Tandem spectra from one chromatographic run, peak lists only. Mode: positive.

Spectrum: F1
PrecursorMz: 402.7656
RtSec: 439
No.	mz	intensity %
1	69.9148	8
2	104.1083	20
3	163.0270	8
4	177.1639	8
5	181.0260	8
6	184.0729	15
7	215.1781	8
8	225.2719	9
9	233.1065	9
10	252.1017	9
11	261.1576	9
12	270.1631	9
13	304.8988	9
14	322.2146	8
15	341.1787	100
16	342.1825	36
17	359.1938	10
18	374.6716	8
19	400.8025	9
20	401.1968	11
21	401.2549	9
22	402.7648	13

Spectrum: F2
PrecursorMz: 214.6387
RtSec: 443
No.	mz	intensity %
1	109.1045	66
2	130.0803	52
3	140.0081	24
4	149.0089	44
5	156.9617	100
6	158.9690	51
7	174.9682	52
8	181.0501	59
9	181.1144	49
10	193.0060	63
11	197.9928	39
12	200.9530	62
13	212.9577	44

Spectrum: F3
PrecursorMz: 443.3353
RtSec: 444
No.	mz	intensity %
1	95.0872	11
2	135.1164	10
3	145.0154	9
4	163.0219	10
5	163.1463	10
6	164.0112	9
7	184.0762	14
8	185.0406	11
9	186.0973	10
10	220.0455	11
11	254.1436	13
12	257.9979	10
13	267.0434	9
14	293.1742	13
15	301.2146	12
16	306.0319	9
17	308.1860	10
18	336.8728	10
19	348.7487	11
20	366.3751	12
21	367.2017	20
22	443.3317	100

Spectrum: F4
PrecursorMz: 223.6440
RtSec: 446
No.	mz	intensity %
1	95.0872	17
2	100.9886	23
3	112.9964	3
4	120.9195	9
5	123.0128	5
6	126.1630	14
7	131.0011	100
8	134.9391	15
9	149.0103	83
10	151.0136	11
11	167.0197	25
12	169.1554	12
13	172.0312	14
14	176.9917	18
15	197.0444	11
16	199.0625	11

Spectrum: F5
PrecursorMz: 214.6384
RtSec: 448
No.	mz	intensity %
1	96.9973	31
2	97.9654	24
3	123.1099	38
4	131.0033	100
5	140.0997	43
6	149.0109	54
7	156.0707	42
8	157.0861	43
9	167.1411	46
10	170.0127	31
11	172.9637	40
12	174.9758	37
13	197.0220	37
14	205.0476	48
15	206.0285	42
16	211.2051	51

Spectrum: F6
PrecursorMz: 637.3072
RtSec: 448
No.	mz	intensity %
1	175.0153	10
2	184.0734	11
3	227.0964	9
4	251.1559	13
5	304.2577	24
6	306.1500	9
7	307.1531	14
8	309.2554	11
9	310.2598	12
10	351.2415	11
11	353.2660	49
12	354.2628	20
13	393.0802	14
14	402.2170	9
15	403.2708	10
16	415.2936	9
17	447.1868	9
18	517.2094	12
19	525.1755	19
20	544.4085	11
21	581.2420	100
22	582.2396	16

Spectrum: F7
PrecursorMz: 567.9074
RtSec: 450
No.	mz	intensity %
1	139.1480	21
2	187.1461	26
3	235.1327	21
4	283.1703	21
5	311.2487	23
6	322.1716	21
7	402.7700	100
8	403.2663	57
9	403.7692	24
10	405.2745	27
11	406.7694	22
12	415.2898	29
13	422.3188	23
14	428.2297	30
15	428.8102	25
16	430.3192	42
17	464.3695	33
18	473.7961	21
19	547.3783	26
20	565.5398	22
21	566.3527	26
22	567.9120	23

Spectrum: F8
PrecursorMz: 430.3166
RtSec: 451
No.	mz	intensity %
1	95.0969	44
2	135.1164	42
3	157.0040	53
4	157.0912	41
5	171.1142	40
6	184.0723	45
7	203.2375	42
8	209.2241	39
9	257.1807	41
10	269.1897	48
11	279.2133	40
12	280.3026	42
13	295.2006	44
14	297.1585	47
15	302.1992	51
16	332.2127	42
17	332.3323	47
18	341.1770	100
19	341.2090	42
20	382.2592	43
21	408.1627	40
22	422.3315	58

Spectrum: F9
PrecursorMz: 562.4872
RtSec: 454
No.	mz	intensity %
1	135.1187	14
2	219.1761	33
3	220.1733	22
4	235.2155	14
5	238.9425	13
6	273.1592	16
7	284.2908	98
8	285.3109	26
9	302.2925	15
10	311.1786	13
11	335.1773	14
12	351.2715	16
13	394.2867	17
14	395.7731	15
15	396.7669	17
16	399.2628	13
17	401.2604	14
18	419.2388	16
19	425.2590	16
20	479.3669	13
21	560.8432	17
22	562.4827	100

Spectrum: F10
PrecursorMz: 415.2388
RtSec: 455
No.	mz	intensity %
1	121.1013	16
2	125.0006	27
3	147.1164	15
4	149.0162	15
5	162.0381	17
6	162.9102	17
7	162.9468	16
8	165.1672	17
9	184.0738	15
10	185.0732	18
11	198.0454	18
12	226.0428	16
13	242.2500	15
14	268.1824	17
15	281.2326	20
16	294.8147	17
17	295.1931	63
18	313.2056	83
19	314.2059	25
20	331.2141	100
21	333.2141	16
22	357.2314	16

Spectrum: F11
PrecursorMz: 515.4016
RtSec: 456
No.	mz	intensity %
1	144.0900	14
2	189.0858	15
3	312.9813	14
4	342.1797	14
5	342.7245	16
6	348.1907	26
7	349.2208	18
8	350.2590	100
9	350.7559	37
10	351.2693	18
11	359.7471	21
12	360.2112	14
13	363.1275	18
14	387.2511	18
15	388.1931	25
16	389.0165	17
17	406.7095	16
18	415.2455	16
19	434.2437	15
20	436.8713	21
21	459.7878	14
22	477.0142	18

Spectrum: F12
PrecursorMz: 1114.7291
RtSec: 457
No.	mz	intensity %
1	104.1123	14
2	349.3513	6
3	475.4001	6
4	477.3667	6
5	478.4190	100
6	479.4238	34
7	480.4219	9
8	481.1767	7
9	483.3216	11
10	576.3719	6
11	587.5032	7
12	639.4298	7
13	659.2805	10
14	756.5493	6
15	760.6031	6
16	781.4958	7
17	788.5452	7
18	817.7421	9
19	828.7103	7
20	876.8325	9
21	900.1851	6
22	1072.4675	7

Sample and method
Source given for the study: Bryozoan and Tunicates
Mass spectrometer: maXis
Study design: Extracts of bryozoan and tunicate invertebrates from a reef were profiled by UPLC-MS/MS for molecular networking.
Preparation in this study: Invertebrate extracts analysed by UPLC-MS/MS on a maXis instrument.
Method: UPLC-MS/MS, maXis
Material: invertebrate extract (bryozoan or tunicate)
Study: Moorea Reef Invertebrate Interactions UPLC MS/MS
